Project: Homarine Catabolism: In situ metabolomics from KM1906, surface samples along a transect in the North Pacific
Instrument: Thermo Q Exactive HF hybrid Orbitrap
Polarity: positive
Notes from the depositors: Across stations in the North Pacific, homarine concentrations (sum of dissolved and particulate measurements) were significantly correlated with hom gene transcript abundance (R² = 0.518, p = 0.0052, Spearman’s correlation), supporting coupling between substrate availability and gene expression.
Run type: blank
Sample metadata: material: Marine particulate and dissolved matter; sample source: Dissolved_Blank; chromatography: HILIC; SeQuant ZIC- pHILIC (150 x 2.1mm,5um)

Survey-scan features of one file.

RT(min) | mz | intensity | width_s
20.71 | 300.885 | 7.5e4 | 172
20.71 | 317.943 | 1.9e4 | 15
20.71 | 279.915 | 1.7e4 | 24
20.71 | 170.154 | 1.6e4 | 55
20.71 | 280.984 | 1.6e4 | 13
20.73 | 280.900 | 3.0e4 | 30
20.73 | 218.984 | 2.3e4 | 52
20.73 | 276.921 | 1.5e4 | 30
20.74 | 536.864 | 1.7e4 | 37
20.74 | 412.889 | 1.6e4 | 61
20.74 | 166.065 | 1.5e4 | 39
20.74 | 117.066 | 1.5e4 | 13
20.77 | 153.128 | 1.7e4 | 22
20.77 | 336.326 | 1.6e4 | 16
20.80 | 124.041 | 1.9e4 | 8
20.80 | 335.978 | 1.9e4 | 12
20.80 | 227.304 | 1.8e4 | 55
20.80 | 138.091 | 1.4e4 | 34
20.80 | 99.067 | 1.4e4 | 17
20.82 | 171.960 | 2.0e4 | 35
20.82 | 440.906 | 1.7e4 | 14
20.82 | 209.154 | 1.5e4 | 9
20.83 | 98.061 | 2.2e4 | 11
20.83 | 322.867 | 1.7e4 | 68
20.83 | 251.985 | 1.6e4 | 63
20.88 | 302.882 | 1.4e4 | 16
20.90 | 101.985 | 1.5e4 | 8
20.91 | 351.938 | 4.1e4 | 129
20.91 | 124.041 | 2.1e4 | 5
20.91 | 273.960 | 1.4e4 | 36
20.93 | 370.982 | 2.1e4 | 135
20.94 | 188.128 | 2.1e4 | 111
20.94 | 239.932 | 2.0e4 | 78
20.94 | 70.041 | 1.8e4 | 17
20.96 | 380.859 | 2.0e4 | 41
20.96 | 216.160 | 1.8e4 | 72
20.96 | 159.022 | 1.6e4 | 16
20.98 | 156.138 | 1.7e4 | 22
20.98 | 150.091 | 1.5e4 | 35
20.99 | 198.001 | 2.5e4 | 32
20.99 | 198.944 | 1.9e4 | 60
20.99 | 163.033 | 1.5e4 | 19
21.01 | 473.897 | 1.6e4 | 8
21.01 | 144.081 | 1.6e4 | 28
21.01 | 128.071 | 1.5e4 | 28
21.01 | 178.123 | 1.4e4 | 11
21.02 | 140.959 | 5.9e4 | 235
21.02 | 151.097 | 1.8e4 | 84
21.02 | 289.248 | 1.6e4 | 7
21.02 | 453.881 | 1.6e4 | 28
21.02 | 456.883 | 1.5e4 | 12
21.02 | 137.057 | 1.5e4 | 7
21.02 | 156.077 | 1.5e4 | 37
21.02 | 108.045 | 1.4e4 | 22
21.04 | 304.937 | 2.6e4 | 151
21.04 | 294.973 | 2.3e4 | 28
21.04 | 249.185 | 2.0e4 | 58
21.04 | 137.096 | 1.7e4 | 5
21.04 | 207.018 | 1.6e4 | 31
21.04 | 334.090 | 1.5e4 | 38
21.04 | 142.086 | 1.4e4 | 16
21.05 | 116.002 | 4.5e4 | 232
21.05 | 100.025 | 1.7e4 | 52
21.05 | 129.066 | 1.6e4 | 36
21.05 | 440.906 | 1.5e4 | 5
21.05 | 143.011 | 1.5e4 | 49
21.07 | 127.076 | 3.0e4 | 113
21.07 | 265.177 | 1.9e4 | 106
21.07 | 121.101 | 1.4e4 | 14
21.08 | 84.045 | 1.4e4 | 21
21.10 | 233.122 | 1.5e4 | 10
21.10 | 333.056 | 1.5e4 | 40
21.10 | 220.932 | 1.5e4 | 6
21.12 | 124.042 | 1.9e4 | 9
21.13 | 362.929 | 2.0e4 | 48
21.13 | 447.347 | 1.5e4 | 21
21.15 | 311.945 | 1.9e4 | 125
21.15 | 256.984 | 1.8e4 | 27
21.15 | 72.045 | 1.8e4 | 24
21.16 | 423.869 | 1.5e4 | 15
21.18 | 141.051 | 5.9e4 | 68
21.18 | 181.939 | 2.8e4 | 32
21.18 | 140.107 | 1.6e4 | 7
21.19 | 209.154 | 1.7e4 | 19
21.21 | 358.877 | 1.8e4 | 14
21.22 | 336.859 | 2.3e4 | 22
21.22 | 414.837 | 1.8e4 | 21
21.22 | 222.966 | 1.7e4 | 21
21.26 | 107.967 | 2.1e4 | 151
21.26 | 259.916 | 1.8e4 | 30
21.26 | 221.017 | 1.5e4 | 13
21.27 | 212.212 | 1.6e4 | 146
21.27 | 280.984 | 1.6e4 | 19
21.27 | 322.867 | 1.4e4 | 9
21.29 | 156.102 | 1.7e4 | 7
21.30 | 170.118 | 1.4e4 | 6
21.32 | 309.041 | 2.0e4 | 23
21.32 | 227.306 | 1.9e4 | 43
21.32 | 214.905 | 1.7e4 | 40
21.33 | 208.191 | 1.7e4 | 26
21.35 | 398.913 | 1.6e4 | 50
21.38 | 183.940 | 1.4e4 | 8
21.40 | 464.882 | 1.6e4 | 22
21.40 | 213.078 | 1.5e4 | 8
21.41 | 453.880 | 1.7e4 | 8
21.41 | 274.274 | 1.6e4 | 11
21.41 | 192.138 | 1.5e4 | 5
21.43 | 240.142 | 1.5e4 | 7
21.44 | 138.091 | 1.5e4 | 28
21.46 | 120.024 | 2.6e4 | 46
21.47 | 197.017 | 2.4e4 | 69
21.47 | 234.134 | 2.1e4 | 24
21.50 | 124.041 | 2.0e4 | 17
21.50 | 166.065 | 1.7e4 | 33
21.50 | 266.915 | 1.5e4 | 75
21.52 | 211.170 | 1.6e4 | 6
21.54 | 146.926 | 1.7e4 | 29
21.54 | 137.096 | 1.6e4 | 17
21.54 | 420.332 | 1.6e4 | 45
21.54 | 423.869 | 1.4e4 | 11
21.55 | 119.040 | 4.1e4 | 102
21.55 | 167.154 | 1.7e4 | 9
21.55 | 412.889 | 1.6e4 | 17
21.55 | 170.154 | 1.4e4 | 20
21.57 | 536.864 | 2.5e4 | 21
21.57 | 421.873 | 1.8e4 | 49
21.57 | 197.154 | 1.5e4 | 10
21.57 | 280.911 | 1.5e4 | 5
21.58 | 137.057 | 6.5e4 | 7
21.58 | 107.061 | 2.6e4 | 8
21.58 | 136.062 | 2.5e4 | 25
21.58 | 108.045 | 2.5e4 | 13
21.58 | 261.143 | 2.3e4 | 21
21.58 | 120.081 | 2.1e4 | 6
21.58 | 148.112 | 1.9e4 | 26
21.58 | 213.160 | 1.8e4 | 21
21.58 | 256.984 | 1.7e4 | 9
21.58 | 233.968 | 1.7e4 | 38
21.60 | 85.051 | 5.6e4 | 17
21.60 | 106.066 | 2.5e4 | 17
21.60 | 144.081 | 2.2e4 | 24
21.60 | 198.185 | 2.2e4 | 46
21.60 | 86.097 | 2.0e4 | 14
21.60 | 227.310 | 1.7e4 | 8
21.61 | 78.956 | 4.7e4 | 154
21.61 | 97.051 | 2.6e4 | 16
21.61 | 320.885 | 1.7e4 | 12
21.61 | 356.279 | 1.7e4 | 22
21.61 | 404.859 | 1.6e4 | 36
21.63 | 135.067 | 2.2e4 | 44
21.63 | 84.045 | 1.9e4 | 30
21.63 | 230.140 | 1.8e4 | 15
21.63 | 139.050 | 1.6e4 | 5
21.64 | 212.936 | 2.9e4 | 51
21.64 | 108.056 | 1.7e4 | 44
21.64 | 150.091 | 1.6e4 | 33
21.64 | 209.154 | 1.5e4 | 10
21.64 | 313.996 | 1.4e4 | 7
21.64 | 261.121 | 1.4e4 | 21
21.66 | 122.007 | 5.1e4 | 234
21.66 | 120.973 | 4.8e4 | 105
21.66 | 100.051 | 2.1e4 | 33
21.66 | 265.177 | 1.5e4 | 10
21.68 | 195.088 | 1.4e4 | 63
21.69 | 252.046 | 3.4e4 | 26
21.69 | 228.105 | 2.2e4 | 30
21.69 | 172.133 | 1.7e4 | 11
21.69 | 262.900 | 1.5e4 | 7
21.69 | 76.059 | 1.5e4 | 21
21.71 | 240.919 | 7.0e4 | 113
21.71 | 100.025 | 2.3e4 | 26
21.71 | 124.042 | 2.2e4 | 27
21.71 | 346.982 | 2.1e4 | 49
21.71 | 234.134 | 1.9e4 | 18
21.71 | 156.138 | 1.8e4 | 46
21.71 | 333.056 | 1.7e4 | 26
21.71 | 170.154 | 1.5e4 | 18
21.72 | 298.902 | 2.3e4 | 220
21.72 | 103.051 | 2.0e4 | 15
21.72 | 143.011 | 1.9e4 | 21
21.72 | 211.062 | 1.8e4 | 110
21.72 | 230.175 | 1.8e4 | 63
21.72 | 464.883 | 1.7e4 | 20
21.72 | 280.911 | 1.4e4 | 15
21.72 | 182.165 | 1.4e4 | 12
21.74 | 77.039 | 4.9e4 | 90
21.74 | 279.903 | 2.1e4 | 159
21.74 | 127.087 | 1.8e4 | 201
21.74 | 274.944 | 1.5e4 | 23
21.75 | 202.933 | 3.9e4 | 34
21.75 | 129.077 | 2.9e4 | 62
21.75 | 324.077 | 2.1e4 | 27
21.75 | 289.249 | 1.9e4 | 15
21.75 | 202.144 | 1.8e4 | 65
21.77 | 140.021 | 2.6e4 | 18
21.78 | 129.957 | 3.5e4 | 41
21.78 | 438.842 | 3.1e4 | 16
21.78 | 179.011 | 1.5e4 | 49
21.78 | 198.950 | 1.4e4 | 12
21.80 | 374.857 | 2.1e4 | 12
21.80 | 256.984 | 1.6e4 | 9
21.80 | 280.984 | 1.5e4 | 15
21.80 | 133.101 | 1.4e4 | 10
21.82 | 309.041 | 2.2e4 | 19
21.82 | 185.154 | 1.8e4 | 103
21.83 | 186.944 | 7.7e4 | 59
21.83 | 374.904 | 5.5e4 | 73
21.83 | 380.900 | 2.6e4 | 19
21.83 | 322.867 | 1.9e4 | 29
21.83 | 192.138 | 1.8e4 | 7
21.83 | 198.944 | 1.8e4 | 9
21.83 | 492.325 | 1.6e4 | 7
21.83 | 302.882 | 1.5e4 | 47
21.83 | 159.149 | 1.5e4 | 5
21.83 | 274.274 | 1.5e4 | 4
21.83 | 299.943 | 1.4e4 | 9
21.85 | 242.907 | 4.6e4 | 67
21.85 | 226.904 | 2.5e4 | 19
21.85 | 218.895 | 2.4e4 | 34
21.85 | 264.890 | 2.4e4 | 20
21.85 | 314.886 | 2.4e4 | 11
21.85 | 130.061 | 2.4e4 | 62
21.85 | 130.958 | 2.3e4 | 37
21.85 | 313.983 | 1.7e4 | 17
21.86 | 178.123 | 1.7e4 | 48
21.86 | 242.914 | 1.6e4 | 70
21.88 | 378.902 | 3.4e4 | 50
21.88 | 274.936 | 3.2e4 | 28
21.88 | 292.908 | 1.7e4 | 15
21.89 | 116.107 | 7.0e4 | 23
21.89 | 250.051 | 3.7e4 | 99
21.89 | 378.863 | 3.0e4 | 10
21.89 | 226.937 | 2.9e4 | 24
21.89 | 167.154 | 1.9e4 | 19
21.89 | 273.960 | 1.5e4 | 28
21.91 | 296.918 | 6.5e4 | 27
21.91 | 164.921 | 4.7e4 | 175
21.91 | 318.901 | 4.4e4 | 9
21.91 | 277.098 | 3.9e4 | 29
21.91 | 402.884 | 3.4e4 | 26
21.91 | 106.972 | 2.4e4 | 33
21.91 | 252.929 | 2.2e4 | 46
21.91 | 358.919 | 1.9e4 | 33
21.91 | 166.065 | 1.6e4 | 11
21.91 | 220.932 | 1.5e4 | 10
21.91 | 127.062 | 1.5e4 | 9
21.91 | 181.939 | 1.4e4 | 5
21.92 | 375.938 | 4.8e4 | 146
21.92 | 186.912 | 4.8e4 | 31
21.92 | 340.883 | 3.5e4 | 10
21.92 | 316.188 | 2.7e4 | 18
21.92 | 246.923 | 1.5e4 | 7
21.92 | 296.927 | 1.5e4 | 39
